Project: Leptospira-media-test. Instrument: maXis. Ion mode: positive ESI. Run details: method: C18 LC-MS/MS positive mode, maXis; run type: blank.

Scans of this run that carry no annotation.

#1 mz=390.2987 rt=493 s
    m/z (Th)       I(rel)
     153.000            2
     171.015            5
     172.013            2
     191.147            2
     203.140            2
     220.167            4
     221.148            5
     224.139            2
     233.131            2
     242.145            5
     251.041            2
     359.281            5
     359.779            2
     368.290           10
     368.788            5
     369.290            2
     390.299          100

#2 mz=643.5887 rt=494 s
    m/z (Th)       I(rel)
     121.014            6
     137.007           14
     139.023            4
     153.004           21
     154.002            3
     155.019           25
     156.018            2
     156.999            3
     171.014          100
     172.014           12
     173.012            8
     189.024            3
     389.293            4
     391.306           52
     392.310           17
     393.305            8
     407.304            4
     643.588           32

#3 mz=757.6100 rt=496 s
    m/z (Th)       I(rel)
     390.299          100
     391.301           28
     392.304            5
     429.284           31
     430.283            8
     431.274            4
     479.233            3
     755.450            3

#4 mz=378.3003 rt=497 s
    m/z (Th)       I(rel)
     113.017            7
     129.047          100
     131.028           13
     145.044           52
     347.285            7
     363.321           49
     364.321            7
     365.294           10
     378.301           54

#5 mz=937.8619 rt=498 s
    m/z (Th)       I(rel)
     195.001            3
     197.009            9
     198.992            5
     213.007           12
     214.987            5
     229.000            6
     232.991            4
     247.013           12
     435.281           11
     436.284            8
     449.295            9
     937.865          100

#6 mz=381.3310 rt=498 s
    m/z (Th)       I(rel)
     111.038            4
     113.017            5
     129.049           37
     130.048            4
     131.028            6
     143.015            2
     145.043           21
     146.040            2
     147.025            2
     347.290            3
     363.321           15
     364.325            3
     365.295            6
     366.309            2
     381.330          100

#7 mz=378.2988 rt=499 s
    m/z (Th)       I(rel)
     113.018            9
     129.048          100
     131.028           11
     145.043           47
     146.046            9
     347.292           10
     363.323           54
     365.299           17
     378.301           58

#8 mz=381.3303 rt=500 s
    m/z (Th)       I(rel)
     111.036            3
     129.047           45
     130.046            4
     131.029            6
     145.043           23
     147.049            2
     347.290            4
     348.291            3
     363.321           17
     364.321            7
     365.304            4
     366.308            2
     381.330          100

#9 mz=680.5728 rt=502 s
    m/z (Th)       I(rel)
     350.278            3
     353.285          100
     354.288           14
     359.284           12
     359.783            7
     360.286            3
     368.288           19
     368.789            9
     369.285            2

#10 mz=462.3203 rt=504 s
    m/z (Th)       I(rel)
     171.016            3
     227.026            3
     235.131           10
     237.145           27
     238.149            4
     248.163           51
     249.169           12
     414.308            4
     415.296            4
     416.315           20
     417.311            7
     435.325            4
     447.241            4
     460.303           17
     460.338           12
     462.321          100

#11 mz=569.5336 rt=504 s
    m/z (Th)       I(rel)
      79.023            1
      93.037            2
      95.017            2
     109.098            1
     113.029            1
     117.037            2
     117.074            2
     131.088            5
     135.082            1
     145.104            1
     147.083            1
     313.295            2
     314.291            1
     317.248            6
     318.260            2
     331.301            3
     569.534          100

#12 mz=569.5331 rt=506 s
    m/z (Th)       I(rel)
      95.015            2
     117.038            1
     117.072            3
     131.090            3
     147.083            2
     149.101            1
     239.236            2
     313.292            4
     317.249            7
     318.257            2
     331.303            5
     332.308            2
     569.534          100

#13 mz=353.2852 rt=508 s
    m/z (Th)       I(rel)
      61.013           62
      75.027           15
      77.006           24
      79.021           30
      93.037           34
      95.016           39
      97.047           13
      99.062           31
     101.043           16
     115.056           12
     117.072          100
     131.088           40
     135.083           32
     285.014           17
     295.279           15
     313.292           51
     314.293           14
     331.301           26

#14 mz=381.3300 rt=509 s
    m/z (Th)       I(rel)
     111.038            6
     113.016            3
     129.047           33
     131.027            6
     145.042           26
     146.044            2
     147.023            2
     347.292            3
     363.275            2
     363.319           16
     364.323            6
     365.303            8
     366.298            2
     381.330          100

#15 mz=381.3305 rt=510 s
    m/z (Th)       I(rel)
     111.037            2
     113.015            2
     127.032            2
     129.048           33
     130.048            4
     131.027            6
     145.043           19
     147.038            1
     347.287            5
     348.291            2
     363.318           13
     364.321            4
     365.299            7
     366.297            2
     381.331          100

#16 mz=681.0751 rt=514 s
    m/z (Th)       I(rel)
     353.285          100
     354.288           15
     355.286            2
     359.281            6
     359.783            3
     368.286           11
     368.789            5

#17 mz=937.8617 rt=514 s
    m/z (Th)       I(rel)
     182.996            2
     194.995            3
     197.012            7
     198.008            3
     198.992            5
     210.992            4
     213.004            7
     214.988            7
     228.999            8
     231.013            4
     232.995            4
     247.014           10
     248.013            2
     435.279            6
     436.284            3
     449.289            8
     450.295            4
     937.864          100

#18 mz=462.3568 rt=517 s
    m/z (Th)       I(rel)
     237.147           14
     265.178            6
     299.058            7
     460.342            5
     462.357          100

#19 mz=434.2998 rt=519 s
    m/z (Th)       I(rel)
     180.980           16
     196.976           13
     197.011           61
     198.016           13
     198.990           47
     210.991           15
     213.007           80
     214.008           21
     214.985           47
     217.000           26
     229.001          100
     230.000           16
     231.015           18
     232.996           29
     247.013           47
     267.090           28
     281.106           11
     283.087           11

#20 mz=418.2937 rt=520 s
    m/z (Th)       I(rel)
     248.162          100
     249.166           17
     372.290            5
     418.295           75

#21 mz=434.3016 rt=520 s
    m/z (Th)       I(rel)
     182.996           13
     194.996           24
     197.011           65
     198.012           16
     198.992           38
     210.992           19
     213.006           73
     214.005           17
     214.985           40
     217.001           23
     229.001          100
     230.000           12
     231.014           22
     232.996           41
     247.011           47
     267.091           26
     283.085           13
     434.301           13

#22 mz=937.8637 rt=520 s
    m/z (Th)       I(rel)
     178.999            2
     194.995            3
     197.011            8
     198.990            4
     213.005            8
     214.983            6
     215.023            3
     217.001            3
     229.003            7
     231.014            3
     232.993            3
     247.012            8
     435.278           10
     436.277            3
     449.291            7
     450.299            3
     451.314            2
     937.865          100

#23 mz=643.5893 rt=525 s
    m/z (Th)       I(rel)
     121.014            6
     137.008           15
     139.023            3
     153.003           25
     155.019           35
     156.020            4
     156.999            2
     157.017            2
     171.014          100
     172.014           12
     173.013            7
     189.024            4
     391.306           57
     392.310           19
     393.306            4
     407.301            4
     643.589           31

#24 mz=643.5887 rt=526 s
    m/z (Th)       I(rel)
     121.013            6
     137.008           15
     139.023            5
     153.003           23
     154.004            2
     155.019           30
     156.021            3
     171.014          100
     172.014           12
     173.012            7
     189.024            2
     389.292            2
     391.306           69
     392.309           23
     393.307            7
     407.301            6
     408.304            2
     643.588           47

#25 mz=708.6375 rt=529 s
    m/z (Th)       I(rel)
     198.186            3
     267.003            5
     268.002            3
     269.000            4
     313.292            5
     331.302           18
     332.307            8
     349.312            4
     377.273            6
     378.275            3
     510.472          100
     511.475           37
     512.474           11
     513.475            2
     524.410            8
     524.914            9
     525.411            8
     525.910            3

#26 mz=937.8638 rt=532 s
    m/z (Th)       I(rel)
     196.980            2
     197.012            8
     198.991            4
     210.989            3
     213.007           13
     214.003            3
     214.987            4
     215.025            3
     229.001            9
     230.004            3
     231.013            3
     232.998            3
     247.015            8
     435.276            9
     436.276            2
     449.291            7
     451.281            3
     937.863          100

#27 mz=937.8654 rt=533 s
    m/z (Th)       I(rel)
     194.999            3
     197.012            8
     198.990            4
     210.996            2
     213.005           10
     214.008            2
     215.002            3
     229.002           12
     230.997            2
     232.987            2
     247.014            6
     248.011            3
     435.280            8
     436.278            6
     449.295            5
     450.293            3
     451.279            2
     937.862          100

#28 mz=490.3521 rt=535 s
    m/z (Th)       I(rel)
     137.008            9
     153.004            9
     155.021           21
     171.014           51
     172.014            9
     223.115           19
     237.145           19
     248.161           11
     265.176           13
     276.196           20
     363.173           18
     391.309           12
     444.343           16
     462.363            7
     475.402           22
     488.331            9
     488.369           24
     490.353          100

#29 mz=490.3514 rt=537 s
    m/z (Th)       I(rel)
     153.002           11
     155.019            9
     171.014           29
     223.117            8
     237.146           25
     239.114           10
     248.164           19
     249.165            6
     265.177            8
     276.193           36
     277.196            8
     363.173            6
     444.347           22
     445.351            7
     463.345            9
     475.401           12
     488.364            7
     490.351          100

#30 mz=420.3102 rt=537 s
    m/z (Th)       I(rel)
     171.015            7
     174.989            3
     248.118            3
     248.162          100
     249.165           15
     266.172            6
     374.308            3
     393.300            4
     418.334            9
     420.307           65

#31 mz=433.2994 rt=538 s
    m/z (Th)       I(rel)
     194.995           23
     197.011           79
     198.012           14
     198.992           37
     210.990           19
     213.006          100
     214.008           21
     214.986           52
     217.000           27
     229.002           83
     230.002           17
     231.017           32
     232.996           39
     247.012           67
     267.090           25
     281.107           20
     283.084           14
     433.300           35

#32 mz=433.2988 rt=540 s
    m/z (Th)       I(rel)
     179.001           18
     180.981           19
     194.996           30
     197.012           96
     198.009           18
     198.991           52
     210.991           20
     213.007           89
     214.006           16
     214.986           62
     217.000           26
     229.001          100
     231.016           36
     232.996           53
     247.012           78
     267.090           28
     281.107           17
     433.298           34

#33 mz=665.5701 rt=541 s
    m/z (Th)       I(rel)
     121.015            6
     137.008           16
     139.025            5
     153.002           20
     155.019           34
     156.019            7
     171.014          100
     172.015           10
     173.012            5
     189.024            7
     391.306           67
     392.308           18
     393.306            8
     407.300            5
     643.590           42
     644.591           25
     645.591           10
     665.571           20

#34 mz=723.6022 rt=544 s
    m/z (Th)       I(rel)
     393.299            4
     394.296            1
     510.471            1
     524.490            1
     723.603          100

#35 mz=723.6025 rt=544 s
    m/z (Th)       I(rel)
     393.299            2
     524.486            1
     723.602          100

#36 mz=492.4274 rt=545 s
    m/z (Th)       I(rel)
     121.015           11
     137.006           12
     153.004           29
     155.020           44
     171.014          100
     172.013           13
     173.013           12
     223.116           20
     239.112           20
     265.179            8
     391.306           27
     392.311            9
     475.399           48
     476.400           22
     477.401            7
     478.406            7
     489.378            7
     490.386           34

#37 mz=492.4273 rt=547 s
    m/z (Th)       I(rel)
     137.009           17
     153.003           29
     155.018           25
     156.019            7
     171.014          100
     172.015           10
     173.013            9
     223.117           29
     224.121            9
     239.113           18
     248.195            9
     391.303           18
     392.308           17
     393.304            6
     475.399           36
     476.401           25
     477.395           11
     490.390           71

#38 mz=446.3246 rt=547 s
    m/z (Th)       I(rel)
     248.162          100
     249.166           19
     266.173            4
     400.320            7
     419.316            2
     446.325           83

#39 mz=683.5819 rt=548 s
    m/z (Th)       I(rel)
     353.285          100
     354.287           24
     355.285            5
     364.357            5
     381.384           21
     382.387            6
     645.630           22
     646.634           12
     647.641            2

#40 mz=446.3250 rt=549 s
    m/z (Th)       I(rel)
     248.162          100
     249.167           13
     266.173            3
     400.320            5
     419.315            2
     446.325           79

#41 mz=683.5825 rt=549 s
    m/z (Th)       I(rel)
     100.113            3
     353.285          100
     354.286           24
     355.071            2
     355.286            6
     364.358            6
     368.287            3
     381.384           26
     382.387            8
     645.631           24
     646.634           12
     647.634            3
     663.641            3

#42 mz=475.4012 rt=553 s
    m/z (Th)       I(rel)
     121.013            5
     137.005           18
     153.002           16
     155.019           31
     157.000            7
     171.014          100
     172.013           13
     173.011            6
     197.010            5
     213.004            8
     221.097            5
     223.119           11
     229.000            5
     239.113           12
     251.045            6
     391.305           12
     433.310            5
     475.403           11

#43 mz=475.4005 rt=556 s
    m/z (Th)       I(rel)
     121.012            7
     137.008           13
     153.003           31
     155.016           27
     171.014          100
     172.015           15
     172.991            8
     189.025            6
     197.012           11
     213.006            7
     214.987            7
     223.118           11
     229.005           15
     239.111           11
     267.093            7
     392.308            8
     433.302            9
     475.399           12

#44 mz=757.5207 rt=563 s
    m/z (Th)       I(rel)
     157.104            6
     175.132            4
     233.174            4
     350.266            3
     389.242            4
     447.292            8
     460.334            3
     505.332            4
     563.380            7
     679.465            3
     755.461            6
     757.519          100

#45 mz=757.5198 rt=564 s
    m/z (Th)       I(rel)
     117.093            6
     175.127            3
     184.077            2
     186.124            3
     233.172            3
     350.261            3
     389.253            5
     390.254            2
     447.294            6
     505.343            6
     563.375            4
     621.419            4
     737.504            2
     755.454            5
     757.519          100

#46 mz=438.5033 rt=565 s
    m/z (Th)       I(rel)
     184.994            4
     199.010           12
     212.989            5
     215.004           10
     230.999           11
     233.010            4
     234.990            9
     249.013            8
     438.502          100

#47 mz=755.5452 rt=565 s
    m/z (Th)       I(rel)
     117.090           77
     157.106           31
     175.135           80
     186.123           38
     233.176           58
     389.248           85
     447.295          100
     505.336           46
     563.377           53
     621.420           39
     679.454           40

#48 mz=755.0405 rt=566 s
    m/z (Th)       I(rel)
     115.075           47
     117.091          100
     175.134           97
     186.122           85
     313.191           36
     389.247           37
     447.294           89
     448.293           51
     505.335           70
     563.374           75
     621.420           48
     737.492           65

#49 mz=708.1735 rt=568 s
    m/z (Th)       I(rel)
     225.057            8
     285.015            6
     299.066           11
     300.059            9
     301.064           13
     355.070           15
     356.070            9
     357.069           29
     358.068           18
     359.033            8
     361.026           11
     362.029           10
     371.104            5
     375.079            5
     563.498            5
     564.510            8
     708.169          100

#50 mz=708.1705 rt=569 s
    m/z (Th)       I(rel)
      91.056            6
     223.062            6
     225.055            8
     299.062            8
     300.065           14
     301.063           11
     302.059           11
     355.073           19
     356.067            8
     357.068           23
     358.065           13
     359.065            8
     361.028           12
     373.100            8
     431.079            6
     432.085            7
     565.514           12
     708.169          100

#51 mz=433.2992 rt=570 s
    m/z (Th)       I(rel)
     180.980           15
     194.996           20
     197.011           82
     198.011           16
     198.990           46
     210.991           17
     213.006          100
     214.006           16
     214.987           48
     217.001           26
     229.001           98
     230.001           19
     231.014           26
     232.996           39
     247.012           68
     267.088           25
     281.105           16
     433.299           27

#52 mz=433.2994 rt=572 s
    m/z (Th)       I(rel)
     182.996           16
     194.995           21
     196.976           15
     197.012           91
     198.012           16
     198.991           50
     213.006          100
     214.009           17
     214.986           45
     217.000           22
     229.001           99
     230.002           18
     231.015           23
     232.996           33
     247.011           62
     267.090           30
     283.084           16
     433.297           28

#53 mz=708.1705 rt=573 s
    m/z (Th)       I(rel)
     223.063           11
     225.056            6
     287.006            6
     299.063           12
     300.063           13
     301.060           15
     355.069           12
     356.070           12
     357.068           25
     358.072           15
     359.033            7
     359.064            7
     360.030            7
     361.025           13
     362.023            6
     372.102            9
     373.097            7
     708.171          100

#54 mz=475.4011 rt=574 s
    m/z (Th)       I(rel)
     121.015            7
     137.008            9
     153.005           15
     155.018           31
     171.014          100
     172.013           17
     173.014            7
     197.010            6
     213.007            5
     223.116           13
     224.120            5
     229.002           10
     239.114            9
     391.305           16
     392.311            9
     433.302           14
     434.300            8
     475.399           15

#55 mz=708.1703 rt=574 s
    m/z (Th)       I(rel)
     223.063           11
     285.016            7
     299.061           12
     300.066            8
     301.061           13
     355.071            9
     356.072           19
     357.068           26
     358.069           19
     359.032            8
     359.067            8
     360.034            7
     361.027           17
     362.023            7
     372.099            9
     373.097            8
     564.505            8
     708.169          100

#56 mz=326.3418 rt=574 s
    m/z (Th)       I(rel)
     116.971           12
     228.897            9
     233.900           12
     238.875           11
     251.909           11
     253.905           11
     256.888            7
     258.885            5
     261.894           10
     279.908            8
     326.343          100

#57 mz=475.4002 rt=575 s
    m/z (Th)       I(rel)
     137.009           11
     139.026            7
     153.002           27
     154.002            6
     155.019           23
     171.014          100
     172.014           12
     173.011            8
     197.012           10
     213.005            8
     223.118           13
     228.998            5
     239.114           17
     247.010            7
     307.106            5
     391.303           11
     433.299            8
     475.400           13

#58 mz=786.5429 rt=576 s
    m/z (Th)       I(rel)
      99.081            3
     117.091            5
     157.105            3
     175.132            6
     184.067            2
     186.124            4
     215.137            3
     244.166            2
     389.251            6
     447.289            9
     505.337            6
     563.379            4
     621.416            4
     679.456            4
     737.511            3
     783.183            6
     784.195            5
     786.540          100

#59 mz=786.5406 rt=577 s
    m/z (Th)       I(rel)
     117.092            5
     184.076            2
     186.125            3
     215.145            2
     233.176            3
     313.191            3
     389.255            4
     445.280            2
     447.291            5
     505.336            6
     563.386            7
     621.424            2
     679.463            6
     680.472            2
     737.496            3
     783.188            9
     784.179            5
     786.542          100

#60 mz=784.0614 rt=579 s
    m/z (Th)       I(rel)
      99.081           33
     108.086           19
     117.093           44
     175.133           23
     184.073           16
     186.126           31
     233.177           26
     357.073           16
     371.235           19
     447.291           16
     503.319           15
     505.337           19
     563.372           19
     621.423           30
     679.446           17
     737.501           16
     781.190           92
     782.192          100

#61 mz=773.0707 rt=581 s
    m/z (Th)       I(rel)
     115.076           11
     117.095           10
     167.054           10
     223.064           43
     225.041           14
     239.094           11
     285.008           21
     297.085           11
     299.063           55
     355.071          100
     356.073           18
     359.028           40
     371.102           35
     372.104           12
     373.088            9
     389.249           10
     429.090           22
     771.523           10

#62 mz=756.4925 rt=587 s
    m/z (Th)       I(rel)
      87.044            4
     200.120            3
     351.277            3
     359.205            4
     417.246            3
     475.286            5
     476.284            4
     533.332            7
     649.416            4
     733.493            4
     756.489          100

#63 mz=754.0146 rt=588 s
    m/z (Th)       I(rel)
      87.045          100
     157.118           53
     200.119           76
     417.247           89
     475.286           88
     533.326           81
     591.370           54
     649.414           68

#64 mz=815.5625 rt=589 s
    m/z (Th)       I(rel)
     117.091            8
     157.103            3
     167.055            5
     175.131            5
     186.122            6
     215.144            4
     239.096            4
     299.062            5
     355.069            5
     356.072            4
     359.018            3
     389.251            5
     447.301            6
     505.350            3
     621.421            3
     679.457            4
     737.501            3
     815.559          100

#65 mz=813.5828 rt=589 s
    m/z (Th)       I(rel)
     117.091          100
     167.059           53
     175.135           82
     186.124           77
     215.146           62
     233.175           50
     239.094           71
     299.067           53
     331.211           46
     355.068           96
     356.074           51
     389.254           53
     390.261           42
     447.293           95
     505.340           43
     563.384           81
     621.424           49
     679.455           70

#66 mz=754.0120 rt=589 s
    m/z (Th)       I(rel)
     341.195           66
     350.263           64
     417.245           62
     455.306           59
     533.354          100
     591.369           53

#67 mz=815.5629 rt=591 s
    m/z (Th)       I(rel)
     117.090            3
     157.103            5
     167.055            3
     175.134            5
     186.123            6
     233.173            3
     239.096            5
     285.007            3
     299.062            5
     355.071            8
     356.071            3
     389.251            3
     447.293            5
     505.332            4
     563.369            4
     622.408            3
     679.463            4
     815.561          100

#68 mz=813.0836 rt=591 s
    m/z (Th)       I(rel)
     117.091           68
     157.120           43
     167.053           54
     175.134           49
     186.122           49
     233.174           38
     239.094           75
     299.062           76
     355.073          100
     356.069           36
     387.232           40
     415.037           51
     447.294           56
     505.332           52
     563.388           54
     621.418           43
     679.458           56
     795.556           38

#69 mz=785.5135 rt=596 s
    m/z (Th)       I(rel)
      87.044            5
     200.123            4
     341.196            4
     417.248            4
     475.298            5
     533.332           10
     591.367            4
     649.413            5
     765.495            4
     782.184           32
     783.190           27
     785.513          100

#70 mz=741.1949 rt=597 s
    m/z (Th)       I(rel)
     149.044           27
     167.055           27
     225.043           31
     239.095           28
     281.049           12
     299.062          100
     300.064           19
     301.061           13
     344.976           13
     350.271            9
     355.069           23
     359.027           44
     360.032           13
     415.039           30
     429.087           13
     431.088            8
     433.299           26
     434.304            8

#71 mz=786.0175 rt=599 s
    m/z (Th)       I(rel)
      87.044           10
     313.195            6
     475.282            8
     533.342            6
     591.372            7
     649.411            6
     782.193           46
     783.188           77
     784.186           58
     786.018          100

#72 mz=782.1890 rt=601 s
    m/z (Th)       I(rel)
     223.064           28
     224.065           17
     225.054           15
     287.009           17
     299.060           35
     300.061           25
     301.061           30
     355.069           37
     356.071           43
     357.068           66
     358.067           28
     359.032           16
     360.029           18
     361.026           24
     372.104           21
     373.099           25
     431.086           19
     782.190          100

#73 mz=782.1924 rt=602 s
    m/z (Th)       I(rel)
     167.056           16
     223.062           20
     224.063           13
     225.061           16
     299.061           32
     300.063           22
     301.060           27
     355.069           51
     356.071           44
     357.068           61
     358.071           26
     359.027           18
     360.030           21
     361.028           25
     371.104           16
     372.099           16
     373.100           19
     782.190          100

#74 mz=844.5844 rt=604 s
    m/z (Th)       I(rel)
     117.090            4
     175.133            4
     186.122            4
     225.042            4
     233.173            5
     244.169            4
     273.188            5
     299.065            6
     355.067            9
     359.028            5
     389.252            5
     505.331            5
     563.380            5
     679.461            8
     737.511            5
     796.546            4
     842.154            6
     844.582          100
